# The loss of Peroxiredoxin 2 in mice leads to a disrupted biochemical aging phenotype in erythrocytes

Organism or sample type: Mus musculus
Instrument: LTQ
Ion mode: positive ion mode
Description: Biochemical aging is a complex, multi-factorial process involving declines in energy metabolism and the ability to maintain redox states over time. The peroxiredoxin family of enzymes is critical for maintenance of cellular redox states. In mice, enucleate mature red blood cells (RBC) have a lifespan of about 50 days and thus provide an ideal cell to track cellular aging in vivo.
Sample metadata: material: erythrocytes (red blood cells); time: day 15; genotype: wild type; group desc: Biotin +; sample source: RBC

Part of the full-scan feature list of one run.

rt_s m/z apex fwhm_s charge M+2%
368 836.8 3.1e4 2 - -
368 239.2 2.9e4 7 - -
368 823.3 2.8e4 4 - -
368 231.1 2.7e4 6 - -
368 328.0 2.5e4 4 - -
368 730.7 2.1e4 5 - -
368 524.7 2.0e4 4 - -
368 346.3 1.8e4 7 - -
368 610.5 1.8e4 3 - -
368 317.3 1.5e4 3 - -
368 237.1 1.5e4 6 - -
368 244.1 1.4e4 9 - -
368 351.2 1.3e4 4 - -
368 917.4 1.3e4 5 - -
368 558.4 1.1e4 4 - -
368 326.6 6.7e4 6 - -
368 774.2 4.1e4 4 - -
368 800.3 4.0e4 6 - -
368 320.6 3.5e4 4 - -
368 846.4 3.4e4 4 - -
368 295.0 3.2e4 6 - -
368 519.3 2.6e4 6 - -
368 887.6 2.0e4 2 - -
368 352.3 1.9e4 2 - -
368 710.9 1.8e4 4 - -
368 857.5 1.6e4 3 - -
368 578.6 1.6e4 5 - -
368 451.2 1.6e4 4 - -
368 238.1 1.4e4 5 - -
368 789.4 7.5e4 3 - -
368 637.7 4.7e4 3 - -
368 439.2 3.7e4 2 - -
368 428.1 3.7e4 6 - -
368 362.2 3.6e4 8 - -
368 232.2 3.4e4 7 - -
368 854.0 2.5e4 3 - -
368 682.4 2.5e4 2 - -
368 768.5 2.2e4 6 - -
368 660.5 2.2e4 5 - -
368 924.0 2.0e4 3 - -
368 386.4 1.7e4 8 - -
368 882.9 1.6e4 6 - -
368 118.2 1.5e4 2 - -
368 264.1 1.4e4 8 - -
369 752.3 7.1e4 5 - -
369 483.3 7.0e4 3 - -
369 330.7 6.8e4 6 - -
369 900.5 3.8e4 2 - -
369 218.9 3.8e4 2 - -
369 332.9 3.5e4 8 - -
369 775.3 3.4e4 4 - -
369 296.1 3.4e4 8 - -
369 477.9 3.0e4 6 - -
369 490.6 2.4e4 8 - -
369 854.8 2.3e4 3 - -
369 270.2 2.3e4 16 - -
369 481.4 2.2e4 5 - -
369 925.5 2.0e4 5 - -
369 904.2 1.7e4 4 - -
369 841.7 1.7e4 2 - -
369 632.6 1.6e4 5 - -
369 649.3 1.5e4 5 - -
369 550.9 1.3e4 2 - -
369 803.5 8.3e4 3 - -
369 799.4 6.3e4 5 - -
369 615.6 6.1e4 2 - -
369 507.3 5.3e4 7 - -
369 467.3 5.2e4 3 - -
369 848.5 3.8e4 2 - -
369 222.0 3.1e4 32 - -
369 311.2 3.0e4 3 - -
369 322.4 2.9e4 11 - -
369 132.2 2.9e4 2 - -
369 258.2 2.5e4 7 - -
369 541.4 2.5e4 3 - -
369 350.3 2.1e4 4 - -
369 344.3 2.1e4 5 - -
369 568.4 1.5e4 3 - -
369 885.9 1.5e4 5 - -
369 679.6 1.5e4 3 - -
369 247.1 1.2e4 8 - -
370 307.1 7.8e4 12 - -
370 820.8 7.6e4 2 1 -
370 312.4 7.0e4 2 - -
370 876.6 6.6e4 3 1 -
370 593.7 6.0e4 3 - -
370 482.5 4.1e4 3 - -
370 189.1 3.7e4 11 - -
370 540.3 3.7e4 5 - -
370 226.1 3.4e4 10 - -
370 241.5 3.2e4 3 - -
370 898.9 3.0e4 3 - -
370 733.6 3.0e4 3 - -
370 282.2 2.8e4 9 - -
370 525.0 2.8e4 4 - -
370 345.3 2.7e4 4 - -
370 387.4 2.4e4 8 - -
370 621.5 2.2e4 3 - -
370 750.3 2.2e4 4 - -
370 574.1 2.2e4 3 - -
370 735.6 2.1e4 7 - -
370 650.2 1.9e4 5 - -
370 363.2 1.9e4 3 - -
370 513.2 1.6e4 7 - -
370 623.4 1.4e4 7 - -
370 510.1 6.2e4 3 1 -
370 626.7 4.6e4 4 1 -
370 393.2 4.2e4 10 - -
370 776.4 4.1e4 5 1 -
370 528.3 4.0e4 10 - -
370 300.1 3.9e4 8 - -
370 334.2 3.5e4 6 - -
370 313.3 3.5e4 5 - -
370 497.1 3.2e4 8 - -
370 663.6 3.0e4 4 - -
370 281.1 2.9e4 8 - -
370 883.2 2.6e4 3 - -
370 635.4 2.5e4 6 - -
370 703.3 2.1e4 5 - -
370 554.8 2.1e4 5 - -
370 692.4 2.1e4 5 - -
370 285.1 2.0e4 7 - -
370 250.2 1.9e4 8 - -
370 531.6 1.9e4 3 - -
370 771.5 1.8e4 9 - -
370 500.3 1.8e4 4 - -
370 545.5 1.8e4 3 - -
370 314.2 1.7e4 11 - -
370 600.4 1.7e4 8 - -
370 769.7 1.0e4 4 - -
371 207.8 7.5e4 9 - -
371 413.3 7.1e4 6 - -
371 222.9 6.5e4 7 - -
371 304.5 6.2e4 7 - -
371 356.3 5.8e4 10 - -
371 495.3 5.4e4 7 - -
371 875.5 4.2e4 5 - -
371 527.3 4.2e4 6 - -
371 572.1 4.1e4 2 - -
371 595.7 3.6e4 2 - -
371 280.1 3.6e4 14 - -
371 100.2 3.5e4 10 - -
371 824.2 3.4e4 3 - -
371 604.8 3.4e4 3 - -
371 218.1 3.3e4 7 - -
371 720.2 3.3e4 5 - -
371 240.1 2.8e4 16 - -
371 403.3 2.7e4 7 - -
371 289.0 2.6e4 7 - -
371 458.4 2.4e4 5 - -
371 369.4 2.3e4 6 - -
371 638.4 2.1e4 7 - -
371 612.1 2.0e4 3 - -
371 463.7 1.9e4 7 - -
371 479.2 5.8e4 8 - -
371 278.1 5.3e4 9 - -
371 301.9 3.9e4 5 - -
371 226.5 3.4e4 3 - -
371 747.7 3.3e4 3 - -
371 271.1 3.1e4 7 - -
371 292.2 2.1e4 7 - -
371 491.3 2.1e4 7 - -
371 512.3 1.9e4 4 - -
371 105.0 1.6e4 8 - -
371 535.4 1.6e4 5 - -
371 141.2 1.3e4 4 - -
372 163.0 9.1e4 11 - -
372 409.3 8.7e4 4 - -
372 302.6 8.2e4 9 - -
372 182.9 5.5e4 7 - -
372 427.3 5.2e4 8 - -
372 283.0 4.4e4 7 - -
372 326.7 4.1e4 3 - -
372 414.3 4.1e4 3 - -
372 301.4 3.8e4 5 - -
372 203.8 3.6e4 3 - -
372 561.5 3.5e4 2 - -
372 842.4 3.4e4 6 - -
372 303.5 3.4e4 10 - -
372 753.5 3.3e4 7 1 -
372 665.9 3.2e4 4 - -
372 251.2 2.9e4 6 - -
372 508.3 2.8e4 9 - -
372 529.3 2.7e4 8 - -
372 242.0 2.6e4 7 - -
372 305.8 2.5e4 3 - -
372 550.1 2.4e4 7 - -
372 821.3 2.4e4 3 - -
372 315.2 2.3e4 11 - -
372 461.3 2.2e4 10 - -
372 751.2 2.2e4 5 - -
372 914.4 1.7e4 7 - -
372 360.3 7.8e4 11 - -
372 375.3 6.0e4 3 - -
372 304.8 4.8e4 9 - -
372 405.3 4.7e4 4 - -
372 766.4 4.6e4 5 - -
372 297.1 3.8e4 9 - -
372 780.4 3.4e4 2 - -
372 700.5 3.4e4 4 - -
372 770.6 3.3e4 5 - -
372 361.4 3.2e4 7 - -
372 322.8 3.2e4 4 - -
372 533.4 3.1e4 5 - -
372 868.3 3.0e4 3 - -
372 388.2 3.0e4 3 - -
372 773.6 3.0e4 6 - -
372 733.2 2.9e4 5 - -
372 377.3 2.9e4 10 - -
372 380.1 2.8e4 6 - -
372 701.1 2.7e4 5 1 -
372 429.1 2.6e4 4 - -
372 486.4 2.4e4 3 - -
372 532.1 2.3e4 2 - -
372 897.4 2.2e4 10 - -
372 321.1 1.8e4 4 - -
372 249.3 1.8e4 4 - -
372 143.1 1.2e4 13 - -
372 832.6 8.5e4 5 - -
372 505.3 7.3e4 3 1 -
372 802.4 6.0e4 10 - -
372 749.6 4.8e4 5 - -
372 304.0 4.7e4 12 - -
372 583.3 3.7e4 3 1 -
372 772.5 3.5e4 3 - -
372 406.3 3.4e4 11 - -
372 531.2 3.3e4 2 - -
372 254.2 2.9e4 5 - -
372 797.5 2.8e4 12 - -
372 732.2 2.7e4 5 - -
372 404.5 2.7e4 2 - -
372 530.2 2.6e4 3 - -
372 887.7 2.5e4 3 1 -
372 344.4 2.3e4 2 - -
372 371.3 2.2e4 5 - -
372 898.3 2.2e4 5 - -
372 543.4 2.0e4 4 - -
372 565.3 1.8e4 3 - -
372 884.6 1.7e4 5 - -
372 646.0 1.5e4 5 - -
372 757.6 1.3e4 3 - -
373 839.0 7.7e4 2 1 -
373 445.4 6.6e4 6 1 -
373 689.4 5.8e4 3 1 -
373 857.2 5.5e4 2 - -
373 843.3 4.7e4 3 - -
373 850.3 4.5e4 10 - -
373 767.5 4.5e4 2 - -
373 306.4 4.2e4 8 - -
373 447.3 4.2e4 2 - -
373 750.6 4.1e4 4 1 -
373 364.3 3.9e4 3 - -
373 714.1 3.5e4 2 - -
373 862.3 3.5e4 2 - -
373 448.4 2.9e4 8 - -
373 509.6 2.8e4 4 - -
373 376.2 2.7e4 7 - -
373 494.7 2.6e4 4 - -
373 252.3 2.4e4 3 - -
373 563.5 2.4e4 5 - -
373 459.2 2.2e4 6 - -
373 236.2 2.1e4 18 - -
373 771.9 2.0e4 4 - -
373 546.2 1.9e4 8 - -
373 727.0 1.7e4 3 - -
373 638.0 1.5e4 3 - -
373 782.9 1.2e4 3 - -
373 179.1 7.8e4 12 - -
373 482.4 5.9e4 2 - -
373 510.5 4.2e4 3 - -
373 470.3 3.1e4 4 - -
373 671.3 2.9e4 5 - -
373 272.1 2.9e4 17 - -
373 896.4 2.8e4 3 - -
373 536.0 2.8e4 4 - -
373 547.4 2.7e4 12 - -
373 493.3 2.7e4 3 - -
373 318.9 2.7e4 3 - -
373 586.3 2.0e4 4 - -
373 755.6 2.0e4 8 - -
373 310.2 2.0e4 2 - -
373 902.5 2.0e4 7 - -
373 333.6 2.0e4 4 - -
373 869.3 2.0e4 2 - -
373 522.2 1.8e4 12 - -
373 554.3 1.7e4 2 - -
373 248.2 1.7e4 15 - -
374 164.3 9.1e4 2 - -
374 186.1 8.6e4 35 - -
374 382.2 5.3e4 2 - -
374 384.4 4.3e4 10 - -
374 816.5 3.8e4 6 - -
374 746.5 3.6e4 8 - -
374 517.1 3.6e4 5 - -
374 504.3 3.2e4 5 - -
374 719.6 3.0e4 3 - -
374 729.8 2.2e4 3 - -
374 847.5 2.1e4 5 - -
374 759.1 2.1e4 3 - -
374 162.2 2.0e4 5 - -
374 592.6 1.8e4 8 - -
374 276.2 1.7e4 3 - -
374 264.1 1.7e4 11 - -
374 347.4 1.7e4 4 - -
374 591.3 1.7e4 4 - -
374 366.3 1.6e4 5 - -
374 567.3 1.5e4 5 - -
374 392.1 8.2e4 5 - -
374 748.5 6.6e4 6 - -
374 498.3 4.3e4 3 - -
374 191.1 3.7e4 14 - -
374 437.6 3.5e4 4 - -
374 872.5 3.2e4 4 - -
374 280.3 3.0e4 3 - -
374 463.3 2.7e4 4 - -
374 443.5 2.4e4 8 - -
374 413.7 2.4e4 6 - -
374 259.2 2.3e4 5 - -
374 343.5 2.3e4 7 - -
374 475.1 2.1e4 4 - -
374 737.8 2.1e4 6 - -
374 621.3 2.0e4 3 - -
374 743.3 2.0e4 2 - -
374 671.8 1.7e4 3 - -
374 912.4 1.4e4 3 - -
374 861.7 6.4e4 2 - -
374 860.7 6.1e4 4 - -
374 224.0 5.2e4 24 - -
374 505.5 4.0e4 3 - -
374 481.6 3.6e4 4 - -
374 808.9 3.5e4 5 - -
374 741.6 3.2e4 4 - -
374 273.2 3.1e4 8 - -
374 314.4 2.9e4 6 - -
374 331.1 2.9e4 4 - -
374 781.5 2.8e4 4 - -
374 913.4 2.6e4 7 - -
374 552.2 2.5e4 4 - -
374 480.2 2.2e4 4 - -
374 734.6 1.9e4 7 - -
374 564.5 1.2e4 7 - -
375 477.9 7.4e4 4 - -
375 863.3 6.2e4 3 - -
375 439.0 4.1e4 6 - -
375 318.5 4.1e4 3 - -
375 510.0 3.4e4 3 - -
375 548.3 3.0e4 5 - -
375 518.6 2.7e4 3 - -
375 316.1 2.6e4 10 - -
375 556.4 2.1e4 7 - -
375 568.5 2.0e4 3 - -
375 551.3 1.7e4 4 - -
375 559.5 1.7e4 5 - -
375 348.3 1.2e4 4 - -
375 833.9 5.2e4 2 - -
375 874.5 4.1e4 11 - -
375 298.2 4.0e4 3 - -
375 850.7 3.9e4 3 - -
375 519.2 3.8e4 5 - -
375 548.7 3.5e4 3 - -
375 308.1 3.3e4 12 - -
375 849.6 3.1e4 4 - -
375 293.1 2.7e4 4 - -
375 250.2 2.7e4 5 - -
375 494.4 2.6e4 2 - -
375 534.4 2.3e4 9 - -
375 485.4 2.1e4 4 - -
375 481.3 2.0e4 4 - -
375 630.2 1.8e4 4 - -
375 722.3 1.8e4 5 - -
375 663.0 1.4e4 3 - -
375 378.2 1.1e4 2 - -
376 431.4 7.9e4 3 - -
376 851.5 7.2e4 2 - -
376 442.4 6.5e4 4 - -
376 838.4 4.6e4 8 - -
376 323.3 4.6e4 10 - -
376 449.2 4.2e4 3 - -
376 468.0 4.1e4 4 - -
376 450.1 3.2e4 6 - -
376 780.2 3.1e4 2 - -
376 778.9 2.7e4 3 - -
376 866.2 2.6e4 3 1 -
376 261.1 2.6e4 2 - -
376 344.2 2.5e4 4 - -
376 843.7 2.4e4 2 1 -
376 906.4 2.4e4 1 - -
376 685.1 2.3e4 3 1 -
376 464.1 2.2e4 5 - -
376 886.4 2.1e4 7 - -
376 846.2 1.7e4 2 - -
376 867.6 1.6e4 3 - -
376 617.8 1.6e4 3 - -
376 566.4 1.6e4 9 - -
376 500.4 1.3e4 3 - -
376 921.4 1.0e4 3 - -
376 407.5 5.8e4 6 - -
376 447.3 4.9e4 3 - -
376 212.8 4.0e4 2 - -
376 796.6 3.9e4 5 - -
